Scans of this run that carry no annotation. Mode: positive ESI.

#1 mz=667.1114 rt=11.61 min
176.0653  61, 311.2923  55, 475.2846  50, 550.4514  60, 651.4344  86, 667.1067  999

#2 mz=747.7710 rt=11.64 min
117.0920  515, 380.2468  557, 409.2675  999, 415.9411  466, 435.2856  619, 438.2873  657, 447.2962  665, 467.3114  777, 493.3290  456, 496.3297  712, 525.3507  592, 554.3768  610, 554.8727  656, 583.3917  850, 612.4183  646, 612.9153  478, 641.4324  458, 670.4526  524

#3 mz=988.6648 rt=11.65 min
99.0812  144, 117.0918  155, 157.1213  102, 175.1329  124, 233.1756  124, 380.2411  85, 467.3094  119, 475.2899  102, 496.3274  175, 525.3498  182, 554.3830  166, 583.3954  192, 612.9156  90, 641.4376  94, 671.4591  87, 728.5059  89, 765.5045  91, 988.6616  999

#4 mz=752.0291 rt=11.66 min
438.2870  745, 467.3132  999, 474.3167  477, 493.3267  537, 496.3330  686, 496.8335  468, 525.3549  832, 554.3712  851, 554.8738  560, 583.3926  820, 583.8923  450, 612.4142  593, 641.4363  822, 641.9383  667, 670.4578  615, 670.9646  525, 699.4822  560, 737.4996  557

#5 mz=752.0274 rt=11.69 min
409.2665  671, 438.2871  761, 467.3103  668, 473.9832  489, 474.3153  541, 496.3301  999, 505.3348  394, 525.3550  601, 525.8539  515, 554.3697  686, 583.3935  760, 583.8947  396, 612.4103  668, 612.9202  495, 641.9385  443, 670.4569  655, 699.9764  387, 737.5027  425

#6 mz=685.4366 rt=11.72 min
685.4363  999

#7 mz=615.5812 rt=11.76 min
176.0642  34, 615.5828  999

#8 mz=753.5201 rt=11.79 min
380.2480  53, 409.2669  81, 438.2883  70, 447.2914  46, 467.3064  65, 493.3290  47, 496.3333  77, 525.3511  84, 525.8546  52, 554.3749  68, 583.3918  75, 612.4171  53, 612.9141  51, 641.4350  80, 670.4609  54, 670.9609  66, 699.4771  62, 753.5205  999

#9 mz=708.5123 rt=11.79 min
439.2024  145, 440.2082  44, 495.2673  617, 496.2733  248, 497.2739  51, 551.3298  999, 552.3334  360, 553.3212  55, 607.3919  972, 608.3959  419, 609.3934  104, 663.4578  886, 664.4596  462, 665.4594  91, 686.1189  49, 708.5089  35

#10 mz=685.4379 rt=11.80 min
553.3400  7, 685.4377  999

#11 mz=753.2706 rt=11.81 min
389.2502  52, 409.2676  53, 438.2913  63, 467.3091  52, 473.9811  45, 496.3300  86, 496.8335  51, 525.3505  63, 525.8500  49, 554.3724  58, 554.8758  45, 583.3912  72, 583.8942  57, 612.4155  53, 612.9141  43, 641.4341  65, 670.4571  47, 753.2686  999

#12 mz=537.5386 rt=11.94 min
254.2497  22, 281.2955  141, 282.2798  999, 283.2824  196, 299.3062  242, 300.3113  52, 537.5366  29

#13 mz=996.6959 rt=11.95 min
175.1326  67, 186.1247  69, 409.7707  67, 438.2935  100, 467.3036  67, 496.3293  89, 554.3698  107, 554.8729  92, 583.3968  122, 583.8900  74, 612.4162  63, 612.9183  84, 641.4348  65, 670.4497  81, 728.4922  64, 757.5186  69, 786.5529  66, 996.6947  999

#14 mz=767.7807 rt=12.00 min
186.1245  84, 380.2466  95, 409.2583  126, 473.9786  104, 496.3276  119, 496.8314  76, 525.8484  83, 554.3716  144, 583.3939  81, 583.8878  82, 612.4192  121, 641.9372  76, 753.0144  273, 753.2708  576, 753.5202  404, 753.7750  201, 754.0220  147, 767.7826  999

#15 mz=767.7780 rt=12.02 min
409.2704  82, 438.2881  72, 447.2918  73, 496.3281  83, 496.8396  66, 525.3548  104, 554.8811  60, 583.3924  67, 583.8950  76, 641.4417  88, 728.4896  86, 737.4906  59, 753.0172  272, 753.2719  340, 753.5176  387, 753.7659  235, 754.0183  137, 767.7795  999

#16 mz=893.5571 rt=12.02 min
307.2681  34, 539.2427  999, 540.2466  372, 541.2043  21, 541.2507  81, 583.2333  48, 614.2509  53, 615.2564  305, 616.2633  144, 617.2637  25, 893.5598  366

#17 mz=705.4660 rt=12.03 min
176.0642  102, 417.2499  63, 452.2832  60, 475.2933  98, 551.3215  59, 607.3920  102, 649.4058  102, 705.4695  999

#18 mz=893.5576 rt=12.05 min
539.2442  999, 540.2458  446, 541.2485  72, 570.2620  25, 583.2341  42, 584.2404  22, 614.2539  34, 615.2595  230, 616.2632  136, 617.2672  30, 893.5583  357

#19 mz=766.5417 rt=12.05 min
101.0726  308, 117.0907  210, 409.7685  177, 474.3166  200, 493.3294  161, 496.3314  316, 525.3568  250, 583.8945  184, 612.4134  242, 641.4360  189, 670.4595  188, 699.4789  201, 728.4993  177, 753.0226  396, 753.2704  999, 753.5213  846, 753.7674  710, 754.0231  386

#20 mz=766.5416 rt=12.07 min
415.9357  421, 438.2870  591, 454.9826  334, 467.3124  411, 496.3285  601, 525.3497  506, 554.3754  382, 554.8698  363, 583.3921  758, 612.4218  360, 641.4366  390, 737.5125  421, 753.0185  936, 753.2688  665, 753.5227  999, 753.7625  978, 754.0219  485, 764.5145  371

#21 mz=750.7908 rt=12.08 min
351.2244  421, 380.2475  512, 409.2661  718, 409.7696  408, 435.2873  459, 438.2896  999, 467.3083  665, 493.6656  397, 496.3329  757, 513.0118  529, 525.3523  541, 554.3732  853, 554.8763  406, 583.3951  545, 612.4158  675, 641.4333  598, 670.4572  463, 728.4982  483

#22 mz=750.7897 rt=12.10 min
409.2671  998, 435.2882  722, 438.2872  863, 454.9692  726, 467.3118  855, 473.9821  658, 474.3196  784, 493.3317  686, 496.3272  950, 496.8345  636, 525.3500  873, 525.8507  709, 554.3723  979, 554.8759  701, 583.3937  999, 612.4138  927, 612.9185  640, 641.4399  938

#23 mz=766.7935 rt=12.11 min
233.1758  260, 409.2650  276, 438.2906  344, 467.3080  302, 473.9785  336, 496.3325  309, 512.6781  290, 554.3748  300, 612.4135  322, 641.4331  396, 670.4634  260, 679.4645  233, 699.4863  303, 699.9781  238, 753.0175  435, 753.2728  999, 753.5175  391, 753.7706  435

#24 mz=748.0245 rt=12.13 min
117.0913  436, 380.2479  727, 409.2669  555, 409.7707  438, 416.2761  445, 435.2890  460, 438.2893  779, 438.7921  568, 454.9713  511, 467.3104  999, 473.9828  491, 493.3292  709, 496.3293  644, 525.3473  694, 583.3952  652, 612.4100  491, 641.9419  452, 670.4594  773

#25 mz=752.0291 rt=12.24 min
186.1247  594, 380.2462  937, 409.7706  603, 438.2869  999, 467.3053  787, 496.3322  723, 496.8269  664, 525.3512  622, 525.8548  659, 554.3693  846, 583.3956  984, 612.4128  678, 612.9168  696, 641.4345  870, 641.9323  726, 670.4518  833, 699.4742  638, 728.5023  636

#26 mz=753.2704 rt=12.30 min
351.2228  35, 380.2415  44, 409.2671  56, 415.9396  46, 438.2906  34, 467.3110  77, 467.8151  34, 496.3308  73, 525.3506  61, 554.3735  53, 583.3953  49, 583.8961  47, 612.4137  37, 641.4316  42, 670.9614  35, 699.4791  49, 699.9816  36, 753.2691  999

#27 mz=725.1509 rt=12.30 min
417.2403  77, 423.2772  56, 452.2815  55, 685.4391  495, 686.4418  216, 709.4712  68, 709.8107  64, 710.1544  67, 725.1510  999

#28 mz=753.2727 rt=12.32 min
380.2478  37, 409.2693  66, 415.9389  37, 438.2901  62, 438.7935  38, 467.3128  82, 467.8120  36, 496.3330  61, 525.3533  49, 554.3708  66, 583.3956  35, 583.8991  52, 612.4197  68, 612.9225  51, 641.4356  65, 670.4565  42, 699.4866  39, 753.2704  999

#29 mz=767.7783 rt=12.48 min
371.2374  48, 409.2673  57, 415.9348  56, 416.2755  67, 467.3132  74, 496.8343  58, 554.3730  60, 583.3932  68, 583.8962  60, 612.4189  59, 641.4356  64, 641.9420  54, 670.4606  52, 753.0176  90, 753.2679  105, 753.5127  116, 753.7741  92, 767.7794  999

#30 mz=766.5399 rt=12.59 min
117.0931  585, 380.2498  714, 409.2664  527, 409.7658  696, 438.7872  543, 467.3104  804, 496.3275  717, 525.3570  719, 554.3681  796, 583.3922  606, 612.4241  851, 612.9171  812, 641.4323  683, 699.4794  603, 737.4969  572, 753.0247  572, 753.2654  843, 753.5162  999

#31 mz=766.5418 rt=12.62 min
351.2246  718, 380.2501  835, 409.2652  716, 438.2820  519, 438.7919  515, 467.3113  805, 467.8104  544, 496.8285  872, 525.3549  619, 554.3723  947, 583.3860  554, 612.4114  770, 641.4359  760, 641.9377  999, 670.4527  676, 753.0184  639, 753.2669  663, 753.5252  683

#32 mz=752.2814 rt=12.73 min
409.2721  602, 415.9397  714, 438.2909  639, 447.2939  457, 467.3121  753, 473.9843  473, 496.3325  838, 525.3486  513, 554.3771  690, 554.8763  574, 563.3740  423, 583.3912  999, 612.4128  806, 612.9161  505, 641.9366  677, 670.4528  534, 699.4775  516, 728.4955  637

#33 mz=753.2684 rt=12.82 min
380.2449  38, 409.2720  36, 438.2920  46, 447.2954  45, 473.9821  62, 474.3147  41, 493.6622  43, 496.8301  36, 525.3558  74, 554.8739  42, 583.3928  39, 583.9001  42, 612.4182  59, 612.9184  42, 670.4521  42, 699.9771  35, 728.4960  39, 753.2696  999

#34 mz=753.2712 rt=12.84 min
409.2687  50, 415.9420  39, 438.2898  64, 447.2970  41, 467.3086  46, 496.3297  59, 525.3557  45, 554.3638  49, 583.3956  58, 584.3983  43, 612.4127  54, 612.9142  46, 641.4336  38, 670.4598  55, 699.9793  49, 728.5051  44, 737.5055  39, 753.2700  999

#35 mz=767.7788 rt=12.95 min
409.2708  65, 435.2901  53, 438.2862  62, 438.7873  42, 467.3093  60, 496.3302  59, 525.3539  66, 554.3738  54, 583.3954  81, 612.4169  56, 641.4349  59, 670.4556  48, 670.9600  41, 699.4764  61, 753.2703  46, 764.1743  48, 764.5185  41, 767.7800  999

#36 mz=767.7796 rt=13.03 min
380.2541  48, 389.2551  45, 409.2664  48, 438.2894  67, 438.7919  40, 473.9862  43, 493.3374  60, 496.3324  95, 525.3521  66, 554.3741  60, 583.3904  53, 612.4155  74, 641.4316  45, 641.9311  41, 670.4600  55, 670.9534  53, 699.4792  40, 767.7798  999

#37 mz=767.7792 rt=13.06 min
409.2708  69, 435.2852  39, 438.2880  52, 467.3129  59, 496.3285  72, 512.6777  42, 525.3491  42, 554.3698  59, 583.3915  42, 612.4134  38, 641.4301  54, 641.9350  51, 670.4537  38, 670.9609  39, 699.4757  39, 728.4964  45, 737.5021  42, 767.7797  999

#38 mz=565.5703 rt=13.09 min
135.0012  49, 281.2957  95, 282.2796  999, 283.2812  242, 299.3069  427, 309.3255  213, 310.3100  858, 311.3149  148, 327.3344  171, 563.3719  58, 565.5762  129

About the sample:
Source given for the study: food metagenome
Acquired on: maXis
Extract: ethanol
Material: food and beverage
Method: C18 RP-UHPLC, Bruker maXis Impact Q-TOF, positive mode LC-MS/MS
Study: Global Foodomics dataset 3500
